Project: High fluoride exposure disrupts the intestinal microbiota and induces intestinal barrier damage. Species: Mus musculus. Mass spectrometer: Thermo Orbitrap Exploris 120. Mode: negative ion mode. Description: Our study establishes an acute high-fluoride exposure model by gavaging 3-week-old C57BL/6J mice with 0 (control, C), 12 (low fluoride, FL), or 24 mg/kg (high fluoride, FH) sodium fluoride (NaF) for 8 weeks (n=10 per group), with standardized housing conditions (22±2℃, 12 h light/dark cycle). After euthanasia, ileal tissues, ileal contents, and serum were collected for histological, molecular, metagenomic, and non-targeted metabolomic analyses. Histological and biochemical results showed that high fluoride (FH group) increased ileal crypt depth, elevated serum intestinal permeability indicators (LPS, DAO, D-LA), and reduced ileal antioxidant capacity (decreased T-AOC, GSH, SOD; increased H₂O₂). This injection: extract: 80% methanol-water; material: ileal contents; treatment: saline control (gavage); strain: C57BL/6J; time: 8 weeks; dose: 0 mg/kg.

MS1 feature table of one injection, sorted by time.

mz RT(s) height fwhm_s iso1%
217.1189 41 5.4e6 2 8
231.0982 41 4.0e6 1 10
245.1138 41 3.8e6 2 10
133.0140 42 2.4e7 1 4
167.0207 42 1.7e7 2 6
243.0618 42 1.4e7 2 12
203.0669 42 1.1e7 2 8
177.0401 42 4.5e6 2 8
306.0575 42 4.5e6 3 17
279.0383 42 6.2e7 2 10
267.0729 42 1.0e7 2 11
303.0495 42 7.3e6 2 10
318.0601 42 6.2e6 2 -
302.0655 42 4.5e6 2 11
263.0436 44 9.0e6 5 10
124.0071 46 1.7e7 5 -
89.0243 48 1.9e7 2 3
91.0035 48 3.8e6 2 -
103.0035 56 4.9e6 4 3
549.1665 56 5.2e6 10 20
203.0670 56 3.8e6 2 7
89.0242 56 2.0e7 1 -
241.9795 56 1.6e7 3 5
264.9880 57 6.6e6 2 6
111.0198 57 5.9e6 2 6
89.0243 57 1.1e8 2 3
167.0207 57 2.7e7 2 6
128.0351 57 1.4e7 1 -
151.0259 57 1.1e7 2 6
335.0488 57 1.0e7 1 10
191.0194 57 7.5e6 2 7
411.0898 57 6.8e6 1 15
197.9897 57 4.1e6 3 -
333.0933 58 3.9e7 2 14
243.0618 58 4.3e7 3 10
289.0672 58 3.0e7 3 11
279.0384 58 2.9e7 2 9
372.1039 58 2.5e7 2 15
128.0351 58 2.4e7 2 5
306.0573 58 4.1e6 3 18
341.0287 58 1.5e7 3 11
160.0612 59 3.9e6 2 -
96.9599 59 3.4e7 29 -
112.9370 59 5.4e6 2 -
266.0889 60 5.5e6 2 11
188.0561 60 4.4e6 3 9
180.0662 61 3.3e7 2 10
361.1395 61 4.4e6 2 21
245.1138 61 4.3e6 2 10
112.9370 61 6.5e6 2 -
231.1346 61 5.4e6 2 13
91.0035 61 3.9e6 13 -
463.1574 62 6.0e6 2 20
282.0838 62 5.3e7 2 10
380.0507 62 1.0e7 2 10
318.0603 62 4.6e6 2 11
112.9370 63 7.5e6 1 -
731.2377 63 4.7e6 1 34
550.1641 63 9.0e6 2 23
648.1315 63 4.8e6 2 26
303.0495 63 4.2e6 3 13
267.0729 63 9.8e7 2 11
535.1532 63 9.7e6 2 23
365.0399 63 7.8e6 3 13
510.1582 63 5.1e6 2 21
91.0035 63 3.8e6 6 -
495.1471 63 1.1e7 2 24
273.0722 64 6.5e7 2 11
227.0669 64 3.1e7 2 9
325.0340 64 8.2e6 3 11
263.0435 64 3.0e7 2 9
345.0929 64 1.5e7 2 15
112.9370 64 1.1e7 4 -
290.0624 64 6.3e6 2 11
117.0191 65 6.6e7 3 4
401.1668 65 3.8e6 2 20
534.1687 65 3.7e6 2 16
173.0928 65 7.8e6 3 7
266.0888 65 6.8e7 2 11
533.1852 65 9.8e6 2 17
302.0654 65 5.4e6 2 11
384.1150 65 4.7e6 2 15
364.0557 65 7.4e6 2 11
130.0507 66 1.1e7 3 7
518.1744 66 9.2e6 2 23
251.0779 67 1.3e8 3 10
503.1635 67 9.7e6 2 24
259.1294 67 9.6e6 3 11
287.0547 67 7.3e6 3 11
112.9370 68 1.4e7 2 -
205.0650 68 4.1e6 2 9
276.0171 69 5.4e6 5 9
230.1142 69 5.1e6 3 10
267.0730 69 3.3e7 3 10
182.0456 69 7.2e6 3 9
303.0496 69 6.2e6 3 10
365.0400 69 3.8e6 3 11
285.9692 70 3.7e6 13 -
213.1241 71 7.3e6 6 11
320.0729 73 4.6e6 5 11
293.0540 73 5.7e6 4 10
219.0771 73 4.0e6 4 11
303.0827 73 7.8e6 4 13
257.0774 73 7.4e6 4 10
112.9370 83 4.6e6 7 -
89.0242 87 4.0e6 11 -
245.1138 92 8.2e6 5 11
112.9370 96 3.7e6 9 -
241.0825 97 4.5e7 7 11
287.0877 97 1.2e8 7 12
401.9237 97 4.8e6 8 13
277.0591 98 2.5e7 7 11
91.0035 98 4.4e6 3 -
277.0856 98 8.0e6 5 12
89.0242 100 4.0e6 5 -
304.0780 106 9.4e6 6 11
429.0745 107 7.8e6 6 -
310.0013 107 4.6e6 11 -
164.0714 107 5.6e6 5 10
309.1086 118 5.9e6 8 15
187.1084 129 1.9e7 6 9
218.1030 133 7.9e6 7 10
187.1084 150 1.6e7 6 9
227.1397 156 5.6e6 6 11
206.0455 159 1.2e7 8 -
227.1397 179 8.0e6 3 12
259.1294 184 2.6e7 2 12
221.0927 184 2.3e7 2 11
203.0821 185 6.6e7 2 12
407.1714 185 4.2e7 2 24
323.1341 186 4.3e6 2 14
198.0324 187 1.2e7 2 10
259.1292 189 1.0e8 2 12
519.2662 189 1.2e7 2 24
443.1915 192 5.0e6 2 23
190.0539 193 3.8e7 3 8
293.1137 197 3.9e7 2 15
286.1767 199 6.5e6 2 14
206.0453 201 1.8e8 2 12
413.0981 201 1.5e7 2 22
242.0221 201 7.9e6 3 12
269.0410 201 5.1e6 3 12
273.0069 205 1.9e7 4 11
421.1355 205 7.3e6 2 19
332.1245 206 8.3e6 2 16
305.0694 207 1.3e7 3 13
563.1399 207 3.8e6 2 28
351.0681 207 7.8e6 2 13
285.1702 210 1.0e7 2 17
440.2511 211 5.0e6 2 22
495.1176 211 2.0e8 2 24
348.0860 211 2.7e7 2 13
991.2434 211 1.0e7 2 52
404.1915 211 4.0e6 2 21
287.1859 215 1.5e7 2 16
436.2235 215 4.4e6 2 27
438.0970 216 4.6e6 3 19
243.1233 216 2.5e7 2 13
190.0506 218 1.5e7 2 11
656.2961 219 1.7e7 2 67
528.2630 220 6.0e6 3 29
241.1077 222 1.2e7 2 12
349.1496 222 7.3e6 2 16
361.2223 222 4.8e6 2 18
575.2702 224 7.6e6 2 56
677.3016 225 1.9e7 3 69
217.1078 226 8.4e6 2 10
676.3362 227 5.3e6 3 37
91.0035 228 5.0e6 3 -
500.2672 228 3.1e8 3 29
383.1272 229 4.1e6 3 17
596.2751 231 8.0e6 2 59
393.0638 231 6.1e6 3 22
512.2677 231 2.4e7 3 31
333.0066 231 1.2e8 4 17
530.2780 232 1.0e8 4 30
363.0169 233 2.7e7 4 18
528.2627 233 1.1e7 4 29
335.0224 233 1.0e7 5 17
91.0035 234 5.2e6 5 -
498.2521 235 2.1e7 3 28
563.3803 235 1.8e7 2 31
533.3586 236 6.3e6 2 29
329.1024 236 1.7e7 2 19
561.3648 238 8.0e6 2 33
204.0662 238 7.5e6 2 11
187.0971 238 8.9e6 2 10
294.6006 240 7.5e6 9 29
510.2521 240 8.4e6 6 34
365.0807 240 3.7e6 3 21
514.2824 241 1.3e9 5 30
517.2821 241 1.7e7 5 -
676.3356 241 9.9e6 3 41
484.2728 242 1.6e7 3 33
836.3330 242 4.5e6 3 53
321.0429 242 2.1e8 5 17
369.1908 242 1.2e7 2 23
547.2933 242 7.3e6 4 37
379.0957 243 5.2e6 3 19
535.3742 244 9.0e6 2 37
337.0380 244 1.7e7 5 17
512.2675 245 2.5e8 4 29
349.0013 246 9.1e7 6 16
351.0533 246 2.1e7 6 17
535.3379 246 5.3e6 3 38
563.3803 246 2.8e7 2 34
609.3859 246 5.2e6 2 39
356.1527 246 5.6e6 3 20
467.2639 246 5.6e6 3 25
91.0035 247 5.2e6 6 -
498.2886 247 1.7e7 3 29
295.6085 248 9.0e6 13 -
197.8075 248 4.7e6 22 -
569.3322 248 6.1e6 3 -
521.3225 249 5.3e6 3 31
253.0501 249 2.4e7 2 16
494.3114 249 9.4e6 2 30
91.0035 249 5.3e6 3 -
459.2511 250 3.7e6 2 30
469.2796 251 7.0e7 2 28
423.2742 251 2.1e7 3 27
377.0690 251 4.7e7 5 20
473.2569 251 1.1e7 4 30
508.7574 251 3.9e6 3 62
569.3322 253 1.9e7 3 33
570.3095 253 5.6e6 7 37
492.2957 253 9.8e6 2 29
353.0327 253 7.1e6 4 17
567.3166 253 5.9e6 2 32
496.3265 253 4.7e6 2 33
297.1178 254 3.4e7 14 -
297.6151 254 8.7e6 14 8
483.2048 254 6.6e6 3 25
494.2572 254 5.5e6 7 30
296.6163 255 1.2e8 14 -
938.5648 255 3.9e6 3 56
91.0035 256 4.8e6 12 -
514.2827 256 9.6e8 4 30
517.2820 256 1.4e7 4 19
594.2402 256 8.5e6 12 33
498.2886 256 3.4e7 7 31
513.2514 256 4.7e6 4 -
409.1891 256 4.0e6 9 27
484.2729 257 1.1e7 4 26
464.3008 257 2.9e7 3 36
979.5913 257 7.4e6 2 61
487.3057 257 4.5e6 2 30
922.5702 258 4.6e6 2 54
453.2848 258 2.6e7 2 29
496.2730 258 1.9e7 8 30
407.2792 258 1.3e7 2 28
521.3226 259 8.2e6 2 31
535.3379 259 9.7e6 2 34
462.2851 260 2.0e7 3 29
551.3331 260 4.7e6 2 31
451.2692 260 8.8e6 3 30
329.2327 262 8.0e6 2 18
345.2273 262 7.7e6 2 19
531.2988 263 1.5e7 7 30
485.2205 263 1.9e7 4 26
478.3163 263 8.9e6 3 29
365.2324 263 8.7e6 2 22
439.2808 263 6.6e6 2 24
91.0035 263 4.9e6 8 -
521.3225 264 9.0e6 2 32
556.3309 264 3.8e6 9 -
494.3113 264 2.1e7 2 29
554.3149 264 7.4e6 8 34
467.2641 264 1.1e7 2 26
421.2585 264 6.3e6 2 25
288.6189 264 4.5e6 14 31
469.2794 265 1.7e8 3 27
508.7573 265 5.8e6 3 62
459.2511 265 4.2e6 3 31
391.1782 265 3.8e6 10 -
911.5172 265 1.9e7 3 59
570.3405 265 1.2e7 4 33
847.5556 265 1.1e7 2 58
500.7596 265 6.8e6 3 53
453.2845 266 1.7e8 3 28
407.2791 266 9.0e7 3 27
831.5606 266 4.1e7 2 55
815.5658 266 3.7e7 2 53
443.2558 266 7.3e6 3 30
488.2392 266 5.6e7 6 14
895.5224 266 4.5e7 3 55
739.5346 266 5.7e6 2 54
331.2481 266 4.7e7 3 21
269.0449 266 2.5e7 3 18
819.4911 266 5.1e6 2 48
476.3006 267 4.1e6 4 42
423.2870 267 3.9e6 1 20
569.3317 268 2.2e7 2 -
487.2358 268 2.0e8 6 -
529.2830 268 1.9e7 6 31
568.3269 268 1.2e7 3 -
489.2396 268 8.4e6 4 -
496.3265 268 5.6e6 2 32
545.2783 269 3.9e6 4 32
403.2480 269 7.6e6 2 26
449.2535 269 6.8e6 3 29
405.2638 269 6.4e6 3 25
134.8943 269 4.6e6 16 -
329.2326 269 1.8e7 3 19
451.2693 269 9.1e6 3 29
515.2668 270 6.6e6 4 28
423.2735 271 2.1e7 4 27
469.2257 271 7.8e6 3 26
952.5440 271 4.8e6 2 57
464.3006 271 8.2e7 2 32
496.2727 271 1.7e7 7 29
564.2260 271 5.9e6 2 36
872.5873 272 1.3e7 2 65
831.5604 272 5.9e6 2 51
90.6189 272 1.0e7 2 -
500.7594 272 7.4e6 7 58
816.0673 272 2.3e7 2 25
895.5227 272 1.7e7 3 53
453.2842 273 6.1e8 7 28
815.5648 273 3.2e8 3 54
407.2790 273 5.6e7 6 27
90.7307 273 7.2e6 2 -
851.5427 273 4.7e6 6 58
100.9333 273 1.1e7 3 -
704.9027 273 4.9e6 6 89
561.3169 273 1.1e7 2 28
811.5346 273 2.7e7 2 56
449.2535 274 1.6e7 3 28
403.2478 274 1.5e7 2 28
451.2694 274 1.7e7 2 28
405.2643 274 3.9e6 2 26
287.2221 275 2.4e7 2 17
487.3053 275 7.7e6 2 30
695.5090 275 5.1e6 2 51
895.5911 275 4.3e6 3 51
90.7304 275 1.0e7 1 -
456.2933 276 5.0e6 6 -
815.5647 276 5.3e8 3 54
816.0672 276 7.8e7 2 21
90.6192 276 2.3e7 2 -
90.7307 276 1.2e7 2 -
507.2046 276 1.0e7 3 41
525.2150 276 9.4e6 7 45
443.2559 276 9.3e6 7 -
375.1836 277 2.0e7 6 20
100.9334 277 1.1e7 5 -
257.0814 277 4.1e6 3 15
538.3197 277 4.0e6 3 48
886.6026 277 4.0e6 2 57
478.3161 277 1.0e7 3 30
987.5150 277 9.0e6 3 55
941.5097 277 4.0e6 3 48
978.6278 278 7.1e6 2 59
329.2325 278 6.3e6 3 19
134.8943 278 5.0e6 3 -
570.3423 278 5.1e7 2 37
471.2410 278 8.7e6 2 28
670.2676 278 3.8e6 2 48
216.8533 279 3.7e6 3 -
116.9282 279 2.3e7 10 -
976.6135 279 1.2e7 1 58
499.7519 279 4.1e6 1 44
451.2689 279 3.1e8 2 29
405.2634 279 2.5e8 2 27
441.2402 279 1.4e7 3 28
505.1888 279 1.1e7 3 36
904.5595 279 6.9e6 2 68
90.5054 279 3.9e6 3 -
811.5339 280 3.4e8 2 53
90.1713 280 1.5e7 1 -
90.2828 280 7.7e6 1 -
849.5261 280 4.0e6 4 -
813.5486 280 5.6e8 3 54
90.3951 280 2.3e7 1 -
90.5068 280 1.3e7 2 -
507.2048 280 1.2e7 4 -
815.5632 281 3.3e8 3 49
816.0672 281 4.8e7 3 22
90.6191 281 1.1e7 2 -
815.0591 281 6.7e6 3 -
90.7307 281 6.2e6 2 -
100.9334 281 1.6e7 4 -
508.2073 281 4.2e6 3 29
453.2844 282 5.5e8 4 28
407.2797 282 4.6e7 4 26
525.2151 282 1.2e7 4 40
443.2559 282 6.6e6 4 27
554.3149 282 5.9e6 15 34
851.5399 282 3.7e6 4 51
498.2884 283 4.0e7 11 28
906.5733 283 4.3e6 4 62
957.5043 283 4.7e6 2 48
403.2480 283 5.1e6 2 27
531.2986 283 4.6e7 6 32
449.2537 283 6.4e6 2 28
795.4520 283 4.3e6 2 50
296.6163 284 1.4e7 11 31
554.3476 284 9.1e6 2 34
471.3106 284 8.9e6 2 27
517.3161 285 3.8e6 2 34
